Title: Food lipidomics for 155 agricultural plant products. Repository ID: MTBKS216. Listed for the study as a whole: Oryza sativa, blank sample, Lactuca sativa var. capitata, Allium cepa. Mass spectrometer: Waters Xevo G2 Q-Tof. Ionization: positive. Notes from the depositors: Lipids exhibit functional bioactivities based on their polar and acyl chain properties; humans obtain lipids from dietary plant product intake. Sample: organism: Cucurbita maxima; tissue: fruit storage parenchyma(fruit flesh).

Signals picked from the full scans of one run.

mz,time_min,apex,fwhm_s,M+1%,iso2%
977.8609,8.16,3.7e2,4,-,-
917.8117,8.16,3.5e2,9,-,-
851.6975,8.17,1.2e3,5,-,-
852.7218,8.17,7.9e2,5,-,-
809.7424,8.17,7.6e2,6,-,-
147.9345,8.17,5.7e2,10,-,-
960.8174,8.17,5.4e2,9,-,-
711.4613,8.17,4.6e2,11,-,-
685.6351,8.17,4.5e2,10,-,-
714.5073,8.17,3.5e2,8,-,-
879.7367,8.19,7.1e2,10,-,-
689.4925,8.19,6.4e2,12,-,-
147.9285,8.19,4.7e2,13,-,-
874.6647,8.19,3.7e2,8,-,-
1002.8748,8.22,1.5e3,6,80,30
712.4952,8.22,6.6e2,13,39,-
944.8059,8.22,5.5e2,11,-,-
855.7480,8.22,5.5e2,9,-,-
963.6546,8.22,5.1e2,8,-,-
960.8366,8.22,4.3e2,9,-,-
710.4652,8.22,4.1e2,13,-,-
895.7054,8.22,4.1e2,6,-,-
956.8238,8.25,8.8e2,10,43,-
796.7446,8.25,7.2e2,11,78,-
573.4930,8.25,4.0e2,12,-,-
900.6291,8.25,3.9e2,9,-,-
688.4913,8.29,1.2e3,59,-,-
954.8246,8.29,9.1e2,11,-,-
1030.8864,8.29,7.6e2,7,-,-
988.6649,8.29,6.5e2,8,-,-
974.8252,8.29,4.0e2,7,-,-
691.5018,8.29,3.8e2,16,-,-
599.5002,8.29,3.6e2,13,-,-
968.8260,8.31,1.3e3,9,96,40
1016.8749,8.31,7.0e2,12,77,-
882.7803,8.31,5.8e2,8,-,-
899.6010,8.31,5.7e2,11,-,-
1000.8716,8.31,4.9e2,10,-,-
716.5234,8.31,4.3e2,15,-,-
671.4642,8.31,3.4e2,7,-,-
655.6066,8.31,2.9e2,6,-,-
190.9576,8.34,7.1e2,17,-,-
710.4767,8.34,5.3e2,10,-,-
972.8551,8.35,7.1e2,5,-,-
973.8413,8.35,6.1e2,11,-,-
967.8414,8.36,4.0e2,3,-,-
167.0340,8.37,4.4e2,4,-,-
392.2938,8.37,2.8e2,9,-,-
149.0222,8.38,6.2e2,14,-,-
968.7758,8.38,4.3e2,4,-,-
712.4730,8.38,4.3e2,15,-,-
966.8487,8.39,5.3e2,8,-,-
810.7601,8.40,9.8e2,5,-,-
953.8363,8.40,7.9e2,8,-,-
864.7887,8.40,5.7e2,7,-,-
711.4968,8.40,3.7e2,2,-,-
789.6514,8.41,2.8e2,6,-,-
965.8551,8.42,9.6e2,7,-,-
923.8113,8.42,6.3e2,4,-,-
906.8213,8.43,3.7e2,3,-,-
716.5107,8.43,2.9e2,4,-,-
869.6957,8.44,1.5e3,6,51,15
575.5041,8.44,6.5e2,10,35,-
139.1226,8.44,3.1e2,12,-,-
964.8574,8.46,1.4e3,9,-,-
978.8799,8.46,8.6e2,8,-,-
849.5740,8.46,3.5e2,4,-,-
962.8287,8.48,1.2e3,9,-,-
836.7815,8.48,1.0e3,3,-,-
948.8345,8.48,9.3e2,8,-,-
992.8993,8.48,4.6e2,11,-,-
930.8132,8.50,9.6e2,11,-,-
1005.8780,8.50,8.8e2,8,-,-
875.9271,8.50,6.7e2,8,-,-
577.5189,8.50,5.6e2,12,-,-
932.8044,8.50,5.0e2,11,68,-
716.5225,8.50,3.3e2,7,-,-
931.7893,8.50,3.3e2,11,-,-
171.1320,8.50,3.2e2,11,-,-
877.1124,8.50,3.1e2,6,-,-
728.6787,8.54,1.5e3,6,-,-
670.6285,8.54,1.2e3,7,-,-
710.4561,8.54,4.6e2,11,-,-
714.5119,8.54,4.5e2,13,-,-
671.4652,8.54,4.3e2,29,-,-
1006.9137,8.54,3.3e2,14,-,-
786.5993,8.54,3.0e2,15,-,-
944.8601,8.57,1.2e3,8,-,-
974.8427,8.57,1.1e3,10,-,-
883.7965,8.57,8.8e2,9,-,-
988.8611,8.57,8.1e2,15,-,-
945.8482,8.57,7.2e2,13,-,-
713.6621,8.57,6.3e2,5,-,-
837.7783,8.60,8.5e2,10,-,-
989.8798,8.60,4.8e2,12,-,-
975.8336,8.60,4.1e2,13,-,-
602.5302,8.60,3.1e2,9,-,-
956.8380,8.62,1.3e3,15,75,37
692.5089,8.62,3.7e2,16,-,-
945.8090,8.62,2.9e2,9,-,-
712.4952,8.65,7.7e2,10,-,-
149.9339,8.65,6.9e2,15,-,-
931.8642,8.67,6.0e2,5,-,-
207.1570,8.67,3.7e2,23,-,-
410.3842,8.71,1.1e3,6,-,-
1018.9230,8.71,5.1e2,9,-,-
338.3403,8.71,3.3e2,8,-,-
1044.9035,8.71,2.8e2,16,-,-
968.8632,8.73,1.2e3,5,-,-
865.7914,8.73,9.1e2,9,61,-
919.7843,8.73,4.2e2,4,-,-
871.7255,8.76,1.5e3,6,58,-
391.2853,8.76,1.0e3,20,-,-
690.5023,8.76,9.0e2,28,37,-
1021.8171,8.76,4.1e2,11,-,-
711.4662,8.76,3.0e2,9,-,-
981.8908,8.78,1.1e3,5,-,-
716.5206,8.78,5.0e2,16,-,-
851.9353,8.80,8.6e2,5,-,-
149.0224,8.80,3.7e2,9,-,-
714.4846,8.80,2.9e2,20,-,-
947.8540,8.84,1.6e3,12,-,-
967.6692,8.84,1.2e3,8,-,-
964.8524,8.84,7.2e2,9,-,-
965.8440,8.84,3.8e2,9,-,-
902.5672,8.90,1.4e3,11,-,-
885.4926,8.90,7.4e2,11,-,-
974.8709,8.90,6.8e2,6,-,-
885.7732,8.93,1.4e3,11,-,-
976.8556,8.93,9.3e2,11,50,35
923.7479,8.96,1.4e3,12,62,14
958.8394,8.96,1.0e3,7,50,-
689.4984,8.96,5.9e2,24,-,-
714.5150,8.96,4.5e2,15,-,-
904.3836,8.96,3.1e2,10,-,-
960.8542,9.02,8.2e2,11,-,-
896.7813,9.02,6.1e2,10,-,-
969.8580,9.05,1.4e3,9,93,-
712.4756,9.05,4.5e2,11,-,-
1004.8880,9.05,4.4e2,16,-,-
573.4838,9.05,4.1e2,7,-,-
714.6790,9.07,8.6e2,8,-,-
933.7959,9.07,7.2e2,9,-,-
693.4446,9.07,3.5e2,7,-,-
898.7836,9.07,2.8e2,10,-,-
921.7902,9.10,1.0e3,6,-,-
279.1541,9.10,3.4e2,12,-,-
575.4997,9.10,3.2e2,11,-,-
706.6499,9.11,1.6e3,11,54,-
147.9352,9.11,6.9e2,8,-,-
959.8801,9.11,6.9e2,16,-,-
1032.9147,9.11,4.7e2,3,-,-
786.5879,9.11,3.0e2,21,39,-
1005.8881,9.11,3.0e2,5,-,-
758.5695,9.13,3.2e2,8,-,-
170.1280,9.14,1.1e3,7,-,-
392.2904,9.14,3.4e2,6,-,-
978.8799,9.15,3.4e2,4,-,-
943.8370,9.16,4.8e2,6,-,-
906.8138,9.16,3.8e2,3,-,-
900.8036,9.17,5.1e2,4,-,-
921.7640,9.17,3.2e2,2,-,-
695.4543,9.17,3.1e2,3,-,-
691.5089,9.17,3.0e2,4,-,-
716.5062,9.17,3.6e2,2,-,-
338.3423,9.18,3.6e2,3,-,-
931.8173,9.18,3.2e2,2,-,-
969.8748,9.18,5.9e2,2,-,-
1050.8348,9.18,3.5e2,3,-,-
149.0235,9.19,1.0e3,3,-,-
854.7994,9.19,6.9e2,4,-,-
392.2833,9.19,4.2e2,12,-,-
190.9584,9.19,9.6e2,59,-,-
690.5054,9.19,6.1e2,2,-,-
716.5264,9.19,3.8e2,9,-,-
207.1598,9.19,3.2e2,15,-,-
894.8358,9.20,4.1e2,2,-,-
279.1592,9.20,3.6e2,5,-,-
693.4498,9.20,3.3e2,3,-,-
876.7940,9.20,9.9e2,3,-,-
957.8396,9.20,6.2e2,4,-,-
710.4667,9.20,5.5e2,2,-,-
857.7488,9.20,4.0e2,3,-,-
894.8481,9.21,4.2e2,2,-,-
573.4948,9.22,3.5e2,5,-,-
899.7355,9.22,8.9e2,5,-,-
1048.8405,9.22,3.8e2,4,-,-
760.5720,9.23,4.5e2,3,-,-
1009.9230,9.25,9.1e2,6,35,-
922.8519,9.25,7.2e2,6,-,-
949.8468,9.25,5.1e2,10,-,-
900.7676,9.25,4.9e2,6,-,-
955.8363,9.25,4.5e2,5,-,-
893.8338,9.26,9.2e2,6,-,-
954.8516,9.26,8.6e2,5,-,-
966.8622,9.26,5.0e2,6,58,-
573.4727,9.26,3.4e2,9,-,-
994.8855,9.28,1.1e3,7,-,-
605.5447,9.29,9.7e2,8,-,-
992.8823,9.29,6.0e2,8,-,-
689.4952,9.29,4.3e2,12,-,-
905.1165,9.31,4.4e2,9,-,-
925.7600,9.34,1.3e3,9,73,-
904.9685,9.34,1.3e3,9,-,-
1035.9428,9.34,1.1e3,6,-,-
931.7333,9.34,6.4e2,10,-,-
710.4670,9.34,5.1e2,8,-,-
1022.8554,9.34,3.3e2,12,-,-
952.7980,9.34,3.3e2,6,-,-
935.8089,9.37,1.6e3,10,-,-
960.8602,9.37,8.4e2,10,-,-
786.6070,9.37,3.8e2,9,-,-
691.5027,9.37,3.3e2,10,-,-
944.8584,9.38,6.4e2,5,-,-
1046.9412,9.38,5.4e2,9,-,-
951.8113,9.38,3.7e2,9,-,-
1004.8675,9.38,3.7e2,10,-,-
129.1009,9.38,3.4e2,11,-,-
190.9548,9.40,5.4e2,9,-,-
943.8509,9.40,5.1e2,11,-,-
1006.8924,9.40,5.0e2,9,-,-
1060.9419,9.40,3.9e2,12,94,-
930.6875,9.40,3.8e2,6,-,-
876.7815,9.40,3.1e2,6,-,-
1047.9181,9.40,3.1e2,8,-,-
392.2830,9.40,3.1e2,14,-,-
958.8912,9.41,4.6e2,6,-,-
427.3816,9.41,3.7e2,7,-,-
894.8493,9.43,3.8e2,8,-,-
1022.7973,9.43,3.5e2,5,-,-
693.4415,9.43,3.1e2,11,-,-
951.7626,9.44,9.1e2,5,-,-
1047.9429,9.46,8.5e2,9,-,-
990.9272,9.46,5.0e2,5,-,-
714.5164,9.46,4.8e2,11,-,-
1051.8389,9.46,4.4e2,4,-,-
716.5274,9.46,4.3e2,14,-,-
429.3789,9.46,4.3e2,4,-,-
952.7846,9.46,4.2e2,5,-,-
1000.8692,9.46,3.6e2,9,-,-
991.9450,9.46,3.7e2,6,-,-
171.1411,9.46,3.3e2,3,-,-
945.8681,9.47,1.2e3,6,-,-
1051.8655,9.47,5.4e2,8,54,-
957.8511,9.47,3.5e2,6,-,-
1032.8556,9.49,3.6e2,3,-,-
545.5075,9.49,1.2e3,6,42,-
391.2849,9.49,1.1e3,2,-,-
959.8868,9.49,8.2e2,7,96,-
988.8903,9.49,3.2e2,15,-,-
1076.8880,9.49,3.2e2,5,-,-
902.8055,9.50,9.1e2,5,-,-
944.8427,9.50,6.9e2,2,-,-
279.1530,9.50,6.1e2,3,-,-
934.8826,9.50,5.6e2,3,-,-
671.4705,9.50,3.2e2,18,-,-
693.4446,9.50,2.9e2,2,-,-
167.0365,9.51,4.9e2,3,-,-
711.4711,9.51,4.9e2,3,-,-
279.1612,9.51,4.8e2,3,-,-
944.8686,9.52,1.0e3,6,-,-
690.5140,9.52,8.9e2,3,-,-
573.4865,9.52,3.0e2,3,-,-
893.8421,9.52,1.0e3,1,-,-
1051.8578,9.52,9.6e2,6,-,-
1048.8542,9.52,5.9e2,2,-,-
689.5017,9.52,4.4e2,3,-,-
923.8117,9.52,3.6e2,3,-,-
207.1628,9.52,3.0e2,2,-,-
188.9558,9.53,8.9e2,6,-,-
960.9130,9.53,3.9e2,4,-,-
1076.8436,9.53,3.8e2,2,-,-
209.0801,9.53,2.9e2,2,-,-
688.4871,9.53,1.1e3,13,-,-
716.5176,9.53,4.9e2,1,-,-
129.1021,9.53,4.3e2,2,-,-
171.1478,9.53,3.9e2,2,-,-
429.3717,9.53,9.5e2,2,22,-
1021.7954,9.53,4.0e2,2,-,-
946.8951,9.53,3.2e2,3,-,-
920.8765,9.54,9.5e2,2,-,-
906.8415,9.54,3.4e2,1,-,-
893.8209,9.54,6.7e2,2,-,-
149.9288,9.55,1.1e3,2,-,-
944.8586,9.55,1.0e3,2,-,-
1075.8692,9.55,3.3e2,4,-,-
877.8081,9.56,3.0e2,1,-,-
920.8418,9.56,6.4e2,1,62,-
902.8265,9.56,5.4e2,2,-,-
170.1288,9.57,1.1e3,24,-,-
672.4702,9.57,3.0e2,2,-,-
931.8243,9.57,1.0e3,2,-,-
905.8341,9.57,4.1e2,3,-,-
190.9570,9.57,1.0e3,8,-,-
997.8901,9.57,5.0e2,5,45,-
710.4734,9.57,4.6e2,5,-,-
691.5160,9.57,4.1e2,1,-,-
170.1325,9.58,7.2e2,2,-,-
129.1052,9.58,3.2e2,3,-,-
877.7985,9.58,5.1e2,2,-,-
712.4964,9.58,4.5e2,3,-,-
1076.8737,9.58,3.8e2,3,45,-
147.9311,9.59,1.1e3,10,-,-
902.8071,9.59,7.8e2,1,-,-
279.1581,9.59,4.5e2,5,-,-
932.8703,9.59,4.5e2,2,-,-
188.9590,9.60,1.0e3,7,-,-
876.7898,9.60,4.5e2,2,-,-
998.8827,9.60,3.9e2,4,-,-
130.0511,9.60,3.8e2,5,-,-
693.4542,9.61,3.9e2,4,-,-
149.9314,9.61,9.4e2,8,-,-
690.5087,9.61,5.9e2,2,-,-
673.4845,9.61,5.4e2,2,-,-
998.9220,9.61,4.1e2,2,37,-
167.0356,9.61,3.9e2,4,-,-
931.8333,9.61,3.8e2,2,-,-
149.0238,9.61,7.6e2,11,-,-
690.4980,9.61,7.5e2,3,-,-
710.4589,9.61,4.3e2,3,-,-
392.2766,9.61,3.0e2,2,-,-
129.0999,9.62,5.5e2,5,-,-
1044.8837,9.62,2.9e2,2,-,-
958.8789,9.62,7.0e2,6,-,-
716.5141,9.62,4.4e2,2,38,-
902.8233,9.63,8.5e2,2,-,-
1051.8395,9.63,8.0e2,2,-,-
169.1298,9.63,3.4e2,3,-,-
1032.8562,9.63,3.2e2,2,-,-
789.6605,9.63,3.4e2,4,-,-
946.8625,9.63,3.0e2,2,-,-
695.4604,9.63,2.9e2,3,-,-
170.1243,9.64,1.0e3,2,-,-
338.3410,9.64,5.3e2,4,-,-
945.8689,9.64,5.6e2,1,-,-
573.4855,9.64,3.2e2,4,-,-
918.8558,9.65,6.7e2,3,-,-
241.2034,9.65,3.8e2,2,-,-
279.1554,9.65,3.1e2,2,-,-
957.8486,9.66,5.9e2,2,-,-
714.5046,9.66,4.1e2,5,-,-
1048.8634,9.66,3.5e2,2,-,-
190.9584,9.67,7.5e2,7,-,-
710.4700,9.67,6.6e2,2,-,-
575.5003,9.67,3.2e2,2,-,-
688.5064,9.67,8.8e2,1,-,-
688.4729,9.67,6.8e2,3,-,-
171.1501,9.67,5.5e2,7,-,-
945.8866,9.68,8.9e2,1,-,-
689.5055,9.68,7.7e2,2,-,-
947.8552,9.68,6.7e2,2,-,-
671.4663,9.68,2.9e2,13,-,-
1051.8608,9.68,6.2e2,2,-,-
712.4848,9.68,4.0e2,5,51,-
1078.8895,9.68,3.6e2,2,-,-
877.8204,9.68,3.6e2,2,-,-
900.7998,9.68,3.7e2,7,-,-
129.1033,9.69,4.2e2,2,-,-
716.5238,9.69,3.0e2,3,-,-
944.8680,9.69,1.4e3,4,-,-
188.9572,9.69,9.4e2,5,-,-
279.1591,9.69,8.4e2,2,-,-
149.9320,9.69,7.8e2,9,-,-
904.8563,9.69,4.0e2,1,-,-
689.4739,9.69,3.5e2,3,-,-
673.4856,9.69,2.8e2,4,-,-
149.9296,9.70,7.1e2,5,-,-
241.2023,9.70,5.0e2,1,-,-
909.8278,9.70,2.9e2,2,-,-
690.4993,9.70,6.3e2,3,-,-
427.3691,9.70,4.2e2,2,-,-
985.8983,9.70,3.8e2,3,-,-
338.3346,9.70,3.0e2,5,-,-
880.8346,9.71,1.3e3,4,-,-
1078.9167,9.71,3.8e2,2,-,-
904.8182,9.71,3.6e2,2,-,-
1049.8661,9.71,7.9e2,2,-,-
876.7951,9.71,6.4e2,5,-,-
392.2874,9.71,5.0e2,10,-,-
716.5305,9.71,3.8e2,7,-,-
909.8547,9.72,8.7e2,8,-,-
962.8653,9.72,6.4e2,3,-,-
786.5863,9.72,3.9e2,4,-,-
149.0278,9.72,3.5e2,8,-,-
928.7802,9.72,3.0e2,5,-,-
710.4437,9.73,3.3e2,3,-,-
912.8244,9.74,7.3e2,5,-,-
279.1542,9.74,3.3e2,3,-,-
911.7996,9.75,1.2e3,6,-,-
945.8777,9.75,4.6e2,6,-,-
994.9150,9.75,4.1e2,5,-,-
962.9085,9.75,3.3e2,9,-,-
1023.9329,9.76,5.4e2,2,-,-
573.4983,9.76,4.7e2,4,-,-
950.8687,9.76,3.8e2,6,-,-
693.4454,9.76,3.4e2,11,-,-
167.0331,9.76,3.4e2,5,-,-
982.8809,9.77,4.4e2,6,84,-
690.5093,9.79,7.2e2,6,-,-
784.5781,9.79,5.7e2,5,-,-
